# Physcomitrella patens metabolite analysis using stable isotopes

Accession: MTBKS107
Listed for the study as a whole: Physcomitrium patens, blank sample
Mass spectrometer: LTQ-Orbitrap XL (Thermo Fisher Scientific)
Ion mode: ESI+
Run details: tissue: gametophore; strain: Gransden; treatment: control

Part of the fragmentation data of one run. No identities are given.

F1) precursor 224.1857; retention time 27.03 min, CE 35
{[182.966,13]  [207.054,100]  [208.162,25]}

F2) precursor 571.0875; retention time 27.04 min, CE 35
{[265.219,3]  [271.097,71]  [287.147,5]  [288.972,14]  [393.114,7]  [405.034,100]  [406.057,8]  [419.056,35]  [420.073,5]  [509.007,6]  [511.153,9]  [525.107,5]  [529.104,3]  [535.070,18]  [553.190,35]  [554.204,4]  [561.088,3]}

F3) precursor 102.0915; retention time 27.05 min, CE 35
{[60.151,23]  [81.682,100]  [90.398,32]}

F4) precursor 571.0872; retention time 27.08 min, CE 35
{[271.039,70]  [287.157,8]  [289.017,13]  [309.130,4]  [393.208,8]  [405.080,100]  [406.140,8]  [417.217,3]  [419.085,42]  [420.132,6]  [445.087,4]  [483.108,8]  [511.147,17]  [525.142,6]  [529.141,6]  [535.036,16]  [543.116,4]  [553.011,36]  [554.113,6]  [561.577,3]}

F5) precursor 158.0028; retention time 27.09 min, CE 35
{[107.079,24]  [117.053,100]}

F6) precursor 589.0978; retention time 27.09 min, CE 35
{[395.221,7]  [411.070,7]  [421.114,65]  [437.125,76]  [463.133,24]  [571.129,100]}

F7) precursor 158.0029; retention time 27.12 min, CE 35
{[107.040,25]  [117.054,100]}

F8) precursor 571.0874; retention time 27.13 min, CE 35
{[271.068,55]  [287.160,12]  [288.889,15]  [309.178,3]  [393.024,8]  [405.077,100]  [406.096,10]  [417.162,4]  [419.064,45]  [420.133,5]  [435.010,4]  [437.003,4]  [445.067,5]  [483.211,16]  [484.133,3]  [509.311,4]  [511.112,30]  [512.258,5]  [525.062,5]  [529.204,7]  [535.127,16]  [543.082,6]  [553.052,43]  [553.982,7]}

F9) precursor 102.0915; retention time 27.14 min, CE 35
{[60.222,36]  [74.132,7]  [81.565,100]  [85.196,4]  [90.412,34]}

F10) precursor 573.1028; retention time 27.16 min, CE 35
{[421.130,6]  [437.096,100]}

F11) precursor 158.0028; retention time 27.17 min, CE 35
{[107.023,26]  [116.998,100]}

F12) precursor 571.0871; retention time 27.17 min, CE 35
{[271.018,60]  [272.071,4]  [287.150,10]  [289.114,7]  [393.091,10]  [405.067,100]  [406.237,7]  [417.222,5]  [419.077,41]  [420.151,7]  [435.067,7]  [437.098,4]  [445.221,4]  [483.222,15]  [484.227,4]  [509.195,4]  [510.973,31]  [512.060,7]  [529.150,8]  [535.169,15]  [543.168,4]  [553.119,37]  [554.231,5]}

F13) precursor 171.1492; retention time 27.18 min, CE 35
{[101.130,5]  [125.105,26]  [127.079,4]  [130.022,100]  [135.104,17]  [141.987,5]  [143.178,43]  [149.829,9]  [150.917,5]  [154.165,3]  [155.092,5]  [156.197,68]  [158.948,6]}

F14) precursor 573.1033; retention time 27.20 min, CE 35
{[271.060,8]  [405.127,12]  [419.055,5]  [421.219,9]  [437.105,100]  [438.205,20]  [447.064,4]  [553.131,4]}

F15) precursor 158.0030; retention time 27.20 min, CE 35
{[107.035,26]  [117.025,100]}

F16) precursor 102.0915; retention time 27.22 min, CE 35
{[86.962,6]  [93.124,5]  [99.012,100]}

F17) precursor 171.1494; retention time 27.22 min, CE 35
{[72.097,16]  [89.114,100]  [130.062,3]  [143.125,3]  [152.929,4]}

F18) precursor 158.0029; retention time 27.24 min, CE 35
{[97.024,34]  [107.045,26]  [115.071,6]  [117.012,100]  [118.099,4]  [139.089,5]}

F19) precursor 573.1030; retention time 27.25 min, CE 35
{[395.156,5]  [421.184,20]  [437.051,100]  [447.149,6]}

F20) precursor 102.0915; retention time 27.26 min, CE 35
{[60.128,28]  [81.600,100]  [90.403,33]}

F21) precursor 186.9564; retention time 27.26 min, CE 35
{[88.101,4]  [97.016,15]  [115.066,27]  [124.986,26]  [129.039,8]  [143.059,22]  [145.957,100]  [163.961,10]  [169.072,4]}

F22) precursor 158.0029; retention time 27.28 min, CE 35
{[97.034,35]  [107.068,26]  [115.008,7]  [117.016,100]  [118.070,4]  [129.045,3]  [139.109,4]}

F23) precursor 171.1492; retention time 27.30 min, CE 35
{[89.126,100]  [130.094,7]  [153.027,8]}

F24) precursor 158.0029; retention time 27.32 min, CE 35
{[97.017,39]  [107.042,27]  [114.969,6]  [116.994,100]  [118.050,5]  [128.964,4]  [139.089,5]}

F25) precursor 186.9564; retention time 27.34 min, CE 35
{[88.118,4]  [97.108,14]  [115.071,28]  [124.988,25]  [129.038,8]  [143.079,23]  [146.033,100]  [163.951,8]  [169.142,4]}

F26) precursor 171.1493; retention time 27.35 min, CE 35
{[66.983,3]  [93.066,7]  [97.027,3]  [101.109,8]  [111.084,9]  [124.054,5]  [126.123,14]  [127.018,5]  [128.973,24]  [130.040,76]  [135.144,14]  [148.056,8]  [149.892,30]  [153.110,100]  [153.906,5]  [156.163,17]  [158.998,8]}

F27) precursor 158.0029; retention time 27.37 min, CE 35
{[97.033,36]  [107.032,24]  [115.104,7]  [117.016,100]  [118.047,5]  [129.076,4]  [139.087,4]}

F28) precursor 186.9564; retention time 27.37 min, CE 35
{[88.080,4]  [97.072,16]  [115.010,28]  [125.025,23]  [129.056,8]  [143.027,22]  [146.032,100]  [164.001,9]}

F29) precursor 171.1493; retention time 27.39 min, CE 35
{[89.102,100]  [130.066,6]  [153.021,6]}

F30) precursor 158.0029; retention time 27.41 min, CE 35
{[96.992,36]  [107.126,24]  [115.125,6]  [117.024,100]  [118.035,5]  [129.011,4]  [139.134,4]}

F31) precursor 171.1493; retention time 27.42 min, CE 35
{[72.094,100]  [77.096,4]  [109.056,3]  [113.090,3]  [125.114,6]  [129.084,4]  [130.135,26]  [150.097,3]  [153.144,32]  [162.087,5]}

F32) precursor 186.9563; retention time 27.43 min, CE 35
{[97.001,17]  [115.070,30]  [125.038,23]  [129.006,9]  [142.995,19]  [145.957,100]  [163.979,9]  [169.053,4]}

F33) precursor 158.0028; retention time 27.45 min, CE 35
{[97.012,37]  [106.971,25]  [115.014,7]  [117.023,100]  [118.080,5]  [129.023,4]  [139.090,6]}

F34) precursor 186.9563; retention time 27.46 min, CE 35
{[97.036,15]  [115.000,28]  [125.072,22]  [129.077,10]  [143.047,19]  [146.047,100]  [163.928,8]}

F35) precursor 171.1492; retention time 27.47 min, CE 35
{[93.099,9]  [101.135,10]  [106.989,4]  [109.138,9]  [112.977,11]  [115.123,4]  [125.122,9]  [127.012,4]  [130.052,94]  [141.175,4]  [149.810,8]  [153.062,100]  [154.084,10]  [156.198,14]  [161.813,15]}

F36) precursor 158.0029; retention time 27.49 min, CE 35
{[97.000,47]  [107.127,25]  [115.016,8]  [116.997,100]  [117.989,6]  [128.971,5]  [139.135,5]}

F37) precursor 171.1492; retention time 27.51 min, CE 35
{[99.083,9]  [126.127,8]  [127.043,9]  [130.000,100]  [135.168,30]  [143.073,27]  [149.156,11]  [150.051,22]  [153.194,95]  [156.125,21]}

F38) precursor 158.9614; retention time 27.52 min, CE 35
{[97.048,100]  [114.955,23]  [116.983,8]  [118.024,11]  [129.031,9]}

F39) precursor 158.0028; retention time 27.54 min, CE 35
{[97.049,39]  [107.016,25]  [115.095,7]  [117.032,100]  [118.023,5]  [129.008,4]  [139.034,5]}

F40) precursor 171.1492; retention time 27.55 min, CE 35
{[89.123,100]  [130.146,5]  [153.167,5]}
